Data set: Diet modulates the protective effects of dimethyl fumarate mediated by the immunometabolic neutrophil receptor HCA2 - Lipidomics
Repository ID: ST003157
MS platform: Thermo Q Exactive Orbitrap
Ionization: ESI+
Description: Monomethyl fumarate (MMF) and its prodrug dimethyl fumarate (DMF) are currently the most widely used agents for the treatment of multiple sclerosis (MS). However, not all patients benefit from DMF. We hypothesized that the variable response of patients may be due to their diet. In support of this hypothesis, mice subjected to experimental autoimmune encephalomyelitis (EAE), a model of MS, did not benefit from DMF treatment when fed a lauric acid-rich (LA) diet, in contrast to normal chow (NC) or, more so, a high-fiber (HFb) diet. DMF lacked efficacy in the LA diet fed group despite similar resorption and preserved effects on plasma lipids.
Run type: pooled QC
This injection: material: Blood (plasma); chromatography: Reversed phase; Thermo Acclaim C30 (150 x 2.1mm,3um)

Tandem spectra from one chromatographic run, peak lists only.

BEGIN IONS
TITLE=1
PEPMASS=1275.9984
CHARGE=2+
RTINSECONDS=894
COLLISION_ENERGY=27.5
652.603 927
653.608 265
776.596 999
777.601 251
835.669 721
836.673 202
END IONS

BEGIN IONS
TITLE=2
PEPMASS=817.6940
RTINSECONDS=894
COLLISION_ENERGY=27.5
86.097 43
184.074 999
185.078 148
186.079 43
END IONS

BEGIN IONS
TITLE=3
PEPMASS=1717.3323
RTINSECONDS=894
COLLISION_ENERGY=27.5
142.996 32
146.982 77
182.875 31
189.999 34
271.981 42
307.765 41
386.386 58
439.219 49
652.602 999
653.607 503
776.595 808
777.602 351
835.673 351
836.670 173
1559.063 62
END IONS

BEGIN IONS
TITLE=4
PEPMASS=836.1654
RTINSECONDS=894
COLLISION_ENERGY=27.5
86.097 281
91.951 136
146.982 253
612.607 30
652.602 999
653.608 215
776.595 250
777.593 49
END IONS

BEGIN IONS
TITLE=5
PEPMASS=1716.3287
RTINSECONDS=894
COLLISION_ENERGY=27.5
122.983 34
146.982 68
152.620 51
208.680 45
334.138 69
499.339 63
610.667 60
652.602 999
653.607 154
695.926 63
776.596 909
835.674 478
END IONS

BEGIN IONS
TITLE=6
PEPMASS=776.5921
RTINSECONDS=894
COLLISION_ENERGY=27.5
91.058 45
91.953 132
146.982 201
167.057 158
169.053 65
184.074 999
185.078 212
186.078 76
223.083 70
225.045 184
226.045 89
227.043 152
239.096 365
240.097 197
241.093 268
297.104 55
299.065 87
300.062 78
301.061 94
352.063 123
523.617 46
652.603 773
END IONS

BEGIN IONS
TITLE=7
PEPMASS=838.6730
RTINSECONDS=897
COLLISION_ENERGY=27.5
83.086 31
86.097 333
95.086 37
146.982 999
184.074 98
188.009 35
633.583 172
653.607 55
654.611 79
655.558 322
779.587 140
END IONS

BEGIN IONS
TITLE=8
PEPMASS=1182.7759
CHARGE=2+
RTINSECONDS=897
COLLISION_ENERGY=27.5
202.878 102
308.116 130
316.558 132
319.212 131
321.935 135
352.056 137
447.929 147
499.422 143
652.602 999
653.605 294
776.594 972
777.599 310
835.669 456
871.893 185
960.900 167
977.037 154
1199.816 969
1200.822 528
1528.889 391
1529.904 302
END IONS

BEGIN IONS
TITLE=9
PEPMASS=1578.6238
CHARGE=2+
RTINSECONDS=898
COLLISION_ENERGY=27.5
307.258 150
531.813 159
652.602 999
653.610 451
776.591 826
777.597 248
835.671 578
836.675 346
894.184 175
1199.820 661
1200.828 340
1262.969 238
1371.176 213
END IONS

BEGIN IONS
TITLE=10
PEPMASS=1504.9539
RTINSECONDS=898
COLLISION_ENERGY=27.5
138.055 325
186.077 555
187.081 211
204.088 999
205.090 272
264.269 630
398.746 183
492.969 202
493.036 225
599.757 219
652.595 281
776.591 320
989.208 233
1145.824 237
END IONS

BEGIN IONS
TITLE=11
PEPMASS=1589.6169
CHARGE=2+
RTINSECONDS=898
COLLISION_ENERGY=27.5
392.830 128
423.615 126
426.456 131
509.480 287
652.604 948
653.609 348
776.596 999
777.595 589
835.664 688
836.675 281
1512.906 178
2148.625 205
END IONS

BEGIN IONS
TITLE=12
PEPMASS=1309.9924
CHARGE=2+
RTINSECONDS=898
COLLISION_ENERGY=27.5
326.800 100
338.652 125
404.726 114
605.232 135
652.603 999
653.608 271
776.592 766
777.605 259
835.671 646
836.669 176
1832.141 171
2086.740 192
END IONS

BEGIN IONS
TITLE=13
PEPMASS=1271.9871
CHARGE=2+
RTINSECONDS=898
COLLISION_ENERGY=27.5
229.862 198
236.969 187
240.426 169
354.922 199
519.479 221
626.587 247
652.606 986
653.613 418
757.297 234
770.839 253
776.595 999
777.605 440
835.675 642
836.682 560
1081.210 268
2497.792 281
END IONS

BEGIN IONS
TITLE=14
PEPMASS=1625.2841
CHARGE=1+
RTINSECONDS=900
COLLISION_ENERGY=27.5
122.422 64
146.982 315
154.183 98
184.074 174
261.180 99
282.573 106
626.590 700
627.591 355
628.601 146
652.600 999
653.610 452
654.606 192
750.578 605
751.577 213
776.593 661
778.599 178
809.663 270
835.662 243
1595.796 153
END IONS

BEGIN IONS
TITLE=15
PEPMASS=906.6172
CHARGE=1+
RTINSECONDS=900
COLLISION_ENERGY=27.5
86.097 424
91.949 129
91.955 81
103.947 49
146.982 999
170.057 54
185.895 53
220.752 60
464.295 58
633.588 259
655.561 620
779.563 288
838.643 275
877.435 73
882.433 65
END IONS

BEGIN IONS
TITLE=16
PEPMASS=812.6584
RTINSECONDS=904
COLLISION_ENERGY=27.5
71.086 38
86.097 345
95.086 31
146.982 999
184.074 448
469.271 36
607.568 162
627.589 37
628.592 41
629.541 262
753.547 91
END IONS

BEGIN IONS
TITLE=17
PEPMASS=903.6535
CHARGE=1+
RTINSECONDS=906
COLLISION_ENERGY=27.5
86.097 219
91.953 66
146.982 180
184.075 59
652.603 999
776.595 541
835.671 121
END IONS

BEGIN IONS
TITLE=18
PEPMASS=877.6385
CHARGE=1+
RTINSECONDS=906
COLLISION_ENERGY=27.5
86.097 248
146.982 151
184.074 267
626.587 999
750.580 672
809.653 147
END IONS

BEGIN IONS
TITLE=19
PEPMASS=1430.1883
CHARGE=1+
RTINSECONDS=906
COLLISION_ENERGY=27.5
146.982 157
182.836 70
357.902 73
469.446 82
497.248 86
524.206 79
579.929 81
626.587 999
652.596 97
739.297 79
750.581 698
809.648 219
859.776 81
936.159 90
END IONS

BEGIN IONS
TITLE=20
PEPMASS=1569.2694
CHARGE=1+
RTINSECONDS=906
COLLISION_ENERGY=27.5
166.067 31
173.599 33
184.074 999
626.588 85
750.589 70
1124.363 66
1381.337 56
END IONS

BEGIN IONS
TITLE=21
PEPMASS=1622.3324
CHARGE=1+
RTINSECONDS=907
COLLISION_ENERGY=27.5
146.982 290
179.963 98
237.824 112
320.728 132
445.087 132
487.642 126
491.672 136
555.475 164
626.585 926
627.592 601
628.594 203
652.602 912
653.610 469
721.844 139
750.575 999
751.586 568
776.595 938
777.600 370
809.655 265
810.659 206
835.673 189
836.673 154
END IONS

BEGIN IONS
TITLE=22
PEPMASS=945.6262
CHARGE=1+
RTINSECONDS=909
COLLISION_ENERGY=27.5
86.097 211
91.950 175
146.982 144
418.356 53
530.605 47
560.616 51
626.586 999
750.577 609
809.649 119
879.502 50
END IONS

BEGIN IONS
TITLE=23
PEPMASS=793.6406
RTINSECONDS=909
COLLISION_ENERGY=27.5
184.074 84
185.078 31
252.269 103
253.273 51
264.269 999
265.273 579
282.280 87
283.284 51
615.632 32
END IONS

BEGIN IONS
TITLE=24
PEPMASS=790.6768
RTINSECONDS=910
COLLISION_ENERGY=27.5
86.097 36
184.074 999
185.078 34
END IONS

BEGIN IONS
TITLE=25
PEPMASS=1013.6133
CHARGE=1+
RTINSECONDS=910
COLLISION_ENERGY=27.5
83.106 78
86.097 180
91.952 503
331.347 112
558.525 96
626.585 866
654.549 164
715.975 97
726.002 91
750.580 999
809.656 450
897.008 116
END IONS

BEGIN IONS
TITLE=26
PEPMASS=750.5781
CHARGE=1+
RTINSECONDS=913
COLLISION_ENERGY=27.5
91.951 923
114.070 326
146.983 245
184.075 423
385.750 263
492.333 352
626.584 999
END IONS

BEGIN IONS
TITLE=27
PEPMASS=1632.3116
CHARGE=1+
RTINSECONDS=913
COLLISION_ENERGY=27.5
139.734 422
146.982 474
154.398 470
191.400 530
431.037 750
617.581 870
763.563 883
799.251 880
822.637 999
1009.093 882
END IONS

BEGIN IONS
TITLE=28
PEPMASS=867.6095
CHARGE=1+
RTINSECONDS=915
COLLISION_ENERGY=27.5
86.097 488
91.948 393
91.954 755
97.858 256
146.981 240
152.920 248
184.074 999
225.953 253
547.169 316
594.640 295
617.548 310
626.583 774
750.576 549
END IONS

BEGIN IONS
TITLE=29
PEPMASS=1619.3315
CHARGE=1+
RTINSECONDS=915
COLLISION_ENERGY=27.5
134.384 86
143.536 56
144.614 69
146.982 106
184.073 72
199.134 77
231.462 70
232.121 68
232.457 71
259.366 74
264.269 214
274.758 78
386.677 107
579.106 123
626.588 999
627.592 537
688.203 116
750.580 668
751.581 470
809.652 132
843.234 114
869.037 114
END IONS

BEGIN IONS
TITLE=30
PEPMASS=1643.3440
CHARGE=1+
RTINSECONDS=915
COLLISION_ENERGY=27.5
176.501 35
260.462 35
313.713 38
353.997 38
401.762 36
608.966 43
710.464 43
832.666 999
833.670 726
972.108 48
END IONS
